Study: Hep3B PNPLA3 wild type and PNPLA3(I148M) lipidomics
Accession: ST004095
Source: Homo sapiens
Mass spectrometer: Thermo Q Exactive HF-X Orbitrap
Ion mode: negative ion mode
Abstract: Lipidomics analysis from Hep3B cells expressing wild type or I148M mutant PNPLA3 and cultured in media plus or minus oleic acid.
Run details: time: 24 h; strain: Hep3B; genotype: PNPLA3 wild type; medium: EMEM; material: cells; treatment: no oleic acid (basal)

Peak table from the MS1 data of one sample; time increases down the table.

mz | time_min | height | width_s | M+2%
920.6445 | 14.63 | 4.4e4 | 5 | -
862.5587 | 14.64 | 3.4e5 | 7 | 23
924.5292 | 14.64 | 5.2e4 | 7 | -
1617.2506 | 14.64 | 4.0e4 | 11 | -
894.6299 | 14.66 | 2.0e5 | 7 | -
1164.7627 | 14.66 | 1.5e5 | 8 | 29
780.6359 | 14.66 | 7.9e4 | 6 | -
930.5461 | 14.66 | 7.9e4 | 8 | 45
776.6025 | 14.66 | 5.4e4 | 5 | -
1098.5398 | 14.66 | 5.3e4 | 21 | -
998.5337 | 14.66 | 5.1e4 | 4 | -
959.6029 | 14.66 | 4.8e4 | 16 | -
1033.6080 | 14.66 | 4.6e4 | 14 | -
373.0501 | 14.66 | 3.9e4 | 61 | -
889.5763 | 14.66 | 3.7e4 | 6 | -
769.6209 | 14.67 | 1.8e5 | 16 | -
673.4819 | 14.67 | 1.7e5 | 90 | -
736.5744 | 14.67 | 1.1e5 | 6 | -
965.6208 | 14.67 | 8.7e4 | 17 | -
1397.8513 | 14.67 | 7.8e4 | 7 | 46
893.6099 | 14.67 | 7.6e4 | 13 | -
650.5728 | 14.67 | 7.2e4 | 7 | -
668.5845 | 14.67 | 5.6e4 | 6 | -
750.5294 | 14.67 | 5.6e4 | 31 | -
872.5654 | 14.67 | 5.3e4 | 40 | -
229.1079 | 14.67 | 3.9e4 | 21 | -
897.6323 | 14.69 | 3.4e5 | 16 | -
811.5823 | 14.69 | 1.1e5 | 42 | -
737.5779 | 14.69 | 9.5e4 | 10 | -
1508.9192 | 14.69 | 7.0e4 | 5 | -
645.4496 | 14.69 | 5.5e4 | 41 | -
667.5141 | 14.69 | 4.5e4 | 18 | -
717.6118 | 14.69 | 3.8e4 | 23 | -
1423.8277 | 14.70 | 1.3e5 | 6 | 35
943.6265 | 14.72 | 5.2e4 | 5 | -
834.5359 | 14.72 | 4.3e4 | 12 | -
1391.3155 | 14.72 | 3.8e4 | 5 | -
1249.8157 | 14.73 | 3.3e5 | 9 | 35
898.6356 | 14.73 | 1.7e5 | 17 | -
842.5918 | 14.75 | 3.3e5 | 18 | -
1032.7215 | 14.75 | 1.9e5 | 10 | -
883.6268 | 14.75 | 1.6e5 | 21 | -
834.5285 | 14.75 | 5.6e4 | 29 | -
1135.7201 | 14.75 | 5.4e4 | 22 | -
624.5576 | 14.76 | 2.0e5 | 9 | -
612.5574 | 14.76 | 1.1e5 | 7 | -
876.6251 | 14.76 | 1.1e5 | 8 | 31
680.5454 | 14.76 | 1.1e5 | 6 | -
692.5454 | 14.78 | 2.3e5 | 9 | 14
884.6370 | 14.78 | 1.5e5 | 32 | -
1305.8405 | 14.78 | 1.0e5 | 6 | 36
387.1029 | 14.78 | 3.7e4 | 27 | -
1309.8355 | 14.79 | 6.8e4 | 12 | 40
882.6239 | 14.81 | 2.7e5 | 21 | -
724.5716 | 14.82 | 3.9e4 | 6 | -
803.5892 | 14.84 | 3.3e5 | 6 | -
1002.7109 | 14.84 | 7.0e4 | 6 | -
1281.8398 | 14.84 | 6.1e4 | 5 | -
1219.8049 | 14.84 | 5.8e4 | 6 | -
750.5875 | 14.84 | 4.1e4 | 8 | -
657.4746 | 14.85 | 6.5e4 | 28 | -
682.5989 | 14.85 | 5.1e4 | 5 | -
871.5764 | 14.85 | 4.9e4 | 6 | -
650.5174 | 14.85 | 4.2e4 | 35 | -
230.9314 | 14.85 | 4.0e4 | 28 | -
300.0965 | 14.87 | 1.3e5 | 27 | -
314.1123 | 14.87 | 4.8e4 | 29 | -
676.5891 | 14.88 | 2.0e5 | 6 | 17
744.5820 | 14.88 | 1.2e5 | 4 | -
1314.7521 | 14.88 | 9.6e4 | 6 | 36
1168.7537 | 14.88 | 8.3e4 | 7 | 41
220.8772 | 14.88 | 7.6e4 | 22 | -
829.6017 | 14.88 | 6.9e4 | 12 | -
1246.7651 | 14.90 | 3.2e5 | 7 | 34
1132.7714 | 14.90 | 1.2e5 | 6 | 36
219.8783 | 14.90 | 7.0e4 | 22 | -
1038.6782 | 14.90 | 6.1e4 | 11 | -
275.0764 | 14.90 | 4.9e4 | 24 | -
297.0591 | 14.91 | 3.8e4 | 18 | -
820.6096 | 14.94 | 1.5e5 | 17 | -
222.8779 | 14.94 | 1.1e5 | 19 | -
216.8793 | 14.94 | 7.5e4 | 24 | -
224.8800 | 14.94 | 5.0e4 | 16 | -
234.9292 | 14.94 | 4.9e4 | 15 | -
840.6576 | 14.96 | 3.5e5 | 6 | 13
892.6072 | 14.96 | 1.4e5 | 13 | -
796.5874 | 14.97 | 2.7e5 | 9 | -
805.6435 | 14.97 | 2.1e5 | 17 | -
872.6841 | 14.97 | 1.9e5 | 6 | 17
1162.7390 | 14.97 | 8.7e4 | 13 | -
875.6867 | 14.97 | 6.2e4 | 11 | -
782.5711 | 14.97 | 5.8e4 | 8 | -
866.6312 | 14.97 | 5.6e4 | 28 | -
221.8785 | 14.97 | 5.3e4 | 28 | -
218.8776 | 14.97 | 4.2e4 | 25 | -
940.6706 | 14.97 | 3.9e4 | 5 | -
202.9392 | 14.97 | 3.8e4 | 18 | -
906.5460 | 14.99 | 3.9e4 | 11 | -
1550.8922 | 15.00 | 4.1e4 | 6 | -
595.3256 | 15.00 | 3.7e4 | 25 | -
845.6667 | 15.02 | 2.5e5 | 21 | -
1161.7353 | 15.02 | 1.3e5 | 14 | -
1449.8453 | 15.02 | 9.8e4 | 7 | 43
912.6514 | 15.04 | 7.8e4 | 20 | -
725.5012 | 15.04 | 7.7e4 | 6 | -
221.1545 | 15.05 | 9.0e4 | 13 | -
870.5630 | 15.05 | 5.9e4 | 7 | -
311.2229 | 15.05 | 4.5e4 | 24 | -
500.4386 | 15.05 | 4.5e4 | 14 | -
784.6423 | 15.05 | 4.1e4 | 17 | -
650.5734 | 15.07 | 1.1e5 | 6 | -
794.6150 | 15.07 | 6.5e4 | 4 | -
528.4698 | 15.07 | 5.3e4 | 14 | -
274.9768 | 15.07 | 3.7e4 | 30 | -
1194.7746 | 15.08 | 1.9e5 | 8 | 33
657.5126 | 15.08 | 1.7e5 | 7 | -
911.6485 | 15.08 | 1.6e5 | 18 | -
1347.8127 | 15.08 | 1.3e5 | 7 | 40
979.6356 | 15.08 | 6.1e4 | 16 | -
748.6181 | 15.08 | 5.6e4 | 24 | -
210.8837 | 15.08 | 5.5e4 | 12 | -
485.4199 | 15.08 | 5.3e4 | 13 | -
727.6308 | 15.08 | 4.6e4 | 4 | -
295.2278 | 15.08 | 4.4e4 | 22 | -
1272.7700 | 15.08 | 4.2e4 | 5 | -
440.8890 | 15.08 | 4.1e4 | 19 | -
309.1713 | 15.08 | 3.7e4 | 16 | -
453.4314 | 15.10 | 2.7e5 | 12 | -
311.1687 | 15.10 | 2.5e5 | 446 | -
495.4785 | 15.10 | 2.2e5 | 13 | -
236.1053 | 15.10 | 1.1e5 | 11 | -
277.1445 | 15.10 | 9.0e4 | 7 | -
555.4988 | 15.10 | 8.5e4 | 12 | -
656.5139 | 15.10 | 8.3e4 | 7 | -
294.9516 | 15.10 | 7.8e4 | 40 | -
239.0923 | 15.10 | 6.1e4 | 15 | -
783.6373 | 15.10 | 6.0e4 | 20 | -
211.0972 | 15.10 | 5.6e4 | 16 | -
297.2436 | 15.10 | 5.6e4 | 10 | -
629.4916 | 15.10 | 5.2e4 | 6 | -
565.5567 | 15.10 | 5.2e4 | 13 | -
440.4192 | 15.10 | 5.1e4 | 11 | -
1415.7983 | 15.10 | 5.0e4 | 5 | -
269.2124 | 15.10 | 4.9e4 | 16 | -
250.1093 | 15.10 | 4.8e4 | 5 | -
212.8815 | 15.10 | 4.6e4 | 10 | -
204.9701 | 15.10 | 4.6e4 | 11 | -
247.8193 | 15.10 | 4.5e4 | 12 | -
255.2329 | 15.10 | 4.4e4 | 7 | -
493.4629 | 15.10 | 4.4e4 | 9 | -
541.4836 | 15.10 | 4.3e4 | 9 | -
630.4957 | 15.10 | 4.3e4 | 7 | -
243.1601 | 15.10 | 4.2e4 | 12 | -
215.1286 | 15.10 | 4.0e4 | 27 | -
214.4150 | 15.10 | 4.0e4 | 11 | -
257.1759 | 15.10 | 4.0e4 | 17 | -
326.1876 | 15.10 | 3.9e4 | 67 | -
232.9864 | 15.11 | 2.5e5 | 38 | -
481.3325 | 15.11 | 2.4e5 | 9 | -
378.9184 | 15.11 | 1.8e5 | 13 | -
527.4669 | 15.11 | 1.5e5 | 13 | -
520.9101 | 15.11 | 1.5e5 | 14 | -
1106.7560 | 15.11 | 1.4e5 | 6 | 31
368.9616 | 15.11 | 1.4e5 | 11 | -
425.4003 | 15.11 | 1.2e5 | 13 | -
452.9228 | 15.11 | 1.2e5 | 11 | -
784.5871 | 15.11 | 1.2e5 | 13 | -
395.3895 | 15.11 | 1.2e5 | 5 | -
304.9140 | 15.11 | 1.1e5 | 161 | -
411.3846 | 15.11 | 9.3e4 | 10 | -
1288.7380 | 15.11 | 9.2e4 | 5 | 30
1142.7341 | 15.11 | 7.5e4 | 5 | 54
362.9413 | 15.11 | 7.0e4 | 10 | -
397.3687 | 15.11 | 6.9e4 | 12 | -
283.2645 | 15.11 | 6.6e4 | 7 | -
524.5132 | 15.11 | 5.9e4 | 12 | -
271.2281 | 15.11 | 5.5e4 | 10 | -
409.3113 | 15.11 | 5.5e4 | 10 | -
556.5014 | 15.11 | 5.2e4 | 14 | -
299.2591 | 15.11 | 5.1e4 | 10 | -
383.3531 | 15.11 | 4.9e4 | 10 | -
582.5303 | 15.11 | 4.5e4 | 15 | -
229.1443 | 15.11 | 4.4e4 | 19 | -
744.5977 | 15.11 | 4.3e4 | 9 | -
682.5304 | 15.11 | 4.3e4 | 7 | -
761.6051 | 15.11 | 4.1e4 | 9 | -
682.5991 | 15.11 | 4.1e4 | 5 | -
665.5367 | 15.13 | 2.2e5 | 6 | 14
683.5282 | 15.13 | 1.4e5 | 9 | -
473.2826 | 15.13 | 1.1e5 | 14 | -
446.9059 | 15.13 | 1.0e5 | 15 | -
514.8930 | 15.13 | 7.8e4 | 9 | -
727.6470 | 15.13 | 4.2e4 | 26 | -
372.9016 | 15.13 | 4.0e4 | 33 | -
588.8979 | 15.14 | 4.8e4 | 17 | -
329.2333 | 15.14 | 4.5e4 | 16 | -
332.9220 | 15.14 | 3.8e4 | 9 | -
228.9055 | 15.16 | 2.5e5 | 44 | -
499.4355 | 15.16 | 1.3e5 | 13 | -
551.5409 | 15.16 | 6.5e4 | 15 | -
